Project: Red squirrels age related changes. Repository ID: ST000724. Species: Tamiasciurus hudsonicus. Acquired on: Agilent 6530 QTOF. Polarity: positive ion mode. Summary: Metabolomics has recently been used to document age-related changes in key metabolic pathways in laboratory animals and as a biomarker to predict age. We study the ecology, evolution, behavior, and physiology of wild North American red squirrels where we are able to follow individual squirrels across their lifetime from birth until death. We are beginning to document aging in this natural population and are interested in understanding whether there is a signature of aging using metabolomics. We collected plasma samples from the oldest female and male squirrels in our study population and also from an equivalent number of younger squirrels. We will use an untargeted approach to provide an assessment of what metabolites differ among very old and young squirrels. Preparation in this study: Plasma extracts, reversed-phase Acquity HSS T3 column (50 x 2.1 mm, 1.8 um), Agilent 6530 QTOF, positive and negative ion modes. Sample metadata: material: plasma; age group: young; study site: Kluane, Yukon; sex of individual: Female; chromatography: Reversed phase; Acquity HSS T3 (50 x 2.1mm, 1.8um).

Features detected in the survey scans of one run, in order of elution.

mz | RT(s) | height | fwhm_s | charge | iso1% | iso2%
883.008 | 1694 | 6.9e3 | 28 | - | - | -
159.992 | 1694 | 6.4e3 | 26 | - | - | -
624.783 | 1694 | 4.1e3 | 8 | - | - | -
696.762 | 1695 | 4.4e3 | 15 | 1 | 48 | -
186.998 | 1695 | 1.5e4 | 26 | - | - | -
143.036 | 1695 | 4.3e3 | 26 | - | - | -
603.681 | 1695 | 2.8e3 | 18 | - | - | -
174.971 | 1696 | 7.6e3 | 26 | - | - | -
687.746 | 1696 | 4.8e3 | 26 | 1 | 57 | -
167.078 | 1696 | 3.2e3 | 4 | - | - | -
186.004 | 1696 | 2.9e3 | 26 | - | - | -
370.426 | 1696 | 2.8e3 | 23 | - | - | -
882.003 | 1696 | 1.1e4 | 21 | - | - | -
215.011 | 1697 | 2.9e3 | 26 | - | - | -
669.731 | 1697 | 2.7e3 | 7 | - | - | -
369.422 | 1698 | 8.2e3 | 26 | - | - | -
919.991 | 1699 | 5.1e3 | 26 | - | - | -
914.057 | 1699 | 3.9e3 | 26 | - | - | -
633.666 | 1699 | 8.2e3 | 9 | 1 | 49 | 15
856.933 | 1699 | 4.0e3 | 8 | 1 | 55 | 23
928.078 | 1700 | 9.9e3 | 23 | - | - | -
393.376 | 1700 | 3.4e3 | 26 | 1 | 30 | -
159.009 | 1700 | 2.9e3 | 12 | - | - | -
929.091 | 1700 | 9.6e3 | 27 | - | - | -
915.070 | 1700 | 4.0e3 | 26 | - | - | -
916.021 | 1700 | 3.1e3 | 6 | - | - | -
875.967 | 1700 | 2.6e3 | 4 | - | - | -
691.813 | 1701 | 2.7e3 | 4 | - | - | -
930.046 | 1701 | 9.6e3 | 26 | 1 | 74 | -
920.991 | 1701 | 3.3e3 | 26 | - | - | -
903.058 | 1703 | 4.8e3 | 27 | - | - | -
668.822 | 1703 | 6.0e3 | 9 | - | - | -
690.816 | 1703 | 5.6e3 | 9 | - | - | -
950.005 | 1703 | 3.3e3 | 19 | - | - | -
701.732 | 1704 | 7.9e3 | 14 | - | - | -
609.148 | 1704 | 3.3e3 | 26 | - | - | -
158.021 | 1704 | 3.2e3 | 26 | - | - | -
169.996 | 1704 | 6.1e3 | 26 | - | - | -
932.031 | 1704 | 4.3e3 | 19 | - | - | -
812.777 | 1704 | 3.5e3 | 13 | - | - | -
786.818 | 1704 | 2.8e3 | 26 | - | - | -
936.000 | 1706 | 9.6e3 | 27 | 1 | 68 | 36
873.943 | 1706 | 3.2e3 | 26 | - | - | -
902.056 | 1706 | 1.1e4 | 26 | - | - | -
909.016 | 1706 | 8.6e3 | 4 | - | - | -
884.015 | 1706 | 6.8e3 | 26 | - | - | -
790.776 | 1706 | 5.7e3 | 9 | - | - | -
305.069 | 1706 | 3.3e3 | 26 | - | - | -
167.079 | 1706 | 3.0e3 | 26 | - | - | -
110.009 | 1706 | 2.9e3 | 11 | - | - | -
605.701 | 1707 | 6.2e3 | 5 | - | - | -
702.736 | 1707 | 4.0e3 | 14 | 1 | 44 | -
660.784 | 1708 | 3.7e3 | 3 | - | - | -
141.959 | 1708 | 1.4e4 | 5 | - | - | -
881.758 | 1708 | 9.9e3 | 6 | - | - | -
671.575 | 1708 | 9.6e3 | 5 | - | - | -
908.759 | 1708 | 8.2e3 | 5 | - | - | -
672.609 | 1708 | 7.8e3 | 4 | - | - | -
931.770 | 1708 | 4.2e3 | 6 | 1 | 49 | 43
143.031 | 1708 | 3.6e3 | 5 | - | - | -
158.012 | 1708 | 3.2e3 | 5 | - | - | -
167.068 | 1708 | 3.0e3 | 5 | - | - | -
606.556 | 1708 | 2.9e3 | 5 | - | - | -
650.646 | 1709 | 4.6e3 | 5 | 1 | 52 | -
917.758 | 1709 | 4.4e3 | 6 | 1 | 72 | -
702.554 | 1709 | 3.8e3 | 5 | - | - | -
884.776 | 1709 | 3.7e3 | 6 | - | - | -
393.299 | 1709 | 2.8e3 | 5 | 1 | 28 | -
816.702 | 1709 | 2.7e3 | 5 | - | - | -
867.738 | 1709 | 3.1e3 | 5 | 1 | 62 | -
695.577 | 1709 | 3.0e3 | 5 | - | - | -
176.953 | 1710 | 4.6e3 | 5 | - | - | -
930.780 | 1710 | 6.7e3 | 5 | - | - | -
142.990 | 1710 | 4.5e3 | 5 | - | - | -
847.589 | 1710 | 3.9e3 | 5 | 1 | 64 | -
608.999 | 1710 | 3.3e3 | 5 | - | - | -
98.962 | 1710 | 2.9e3 | 5 | - | - | -
786.604 | 1710 | 2.6e3 | 5 | - | - | -
99.969 | 1711 | 1.3e4 | 5 | - | - | -
167.012 | 1711 | 6.9e3 | 5 | - | - | -
790.565 | 1711 | 5.8e3 | 5 | 1 | 51 | -
182.972 | 1711 | 5.7e3 | 4 | - | - | -
902.809 | 1711 | 4.8e3 | 5 | - | - | -
812.554 | 1711 | 3.3e3 | 5 | - | - | -
920.735 | 1711 | 2.9e3 | 5 | - | - | -
185.988 | 1711 | 2.7e3 | 5 | - | - | -
883.772 | 1711 | 6.4e3 | 7 | - | - | -
159.983 | 1711 | 5.4e3 | 5 | - | - | -
709.718 | 1711 | 2.9e3 | 7 | - | - | -
929.791 | 1712 | 8.9e3 | 6 | - | - | -
921.749 | 1712 | 8.4e3 | 6 | - | - | -
174.958 | 1712 | 7.9e3 | 5 | - | - | -
912.800 | 1712 | 4.1e3 | 5 | - | - | -
74.097 | 1712 | 3.8e3 | 5 | - | - | -
687.569 | 1712 | 3.6e3 | 5 | - | - | -
660.786 | 1713 | 4.5e3 | 4 | - | - | -
638.799 | 1713 | 3.1e3 | 4 | - | - | -
305.067 | 1714 | 3.1e3 | 14 | - | - | -
790.775 | 1714 | 6.7e3 | 24 | - | - | -
182.988 | 1714 | 5.7e3 | 14 | - | - | -
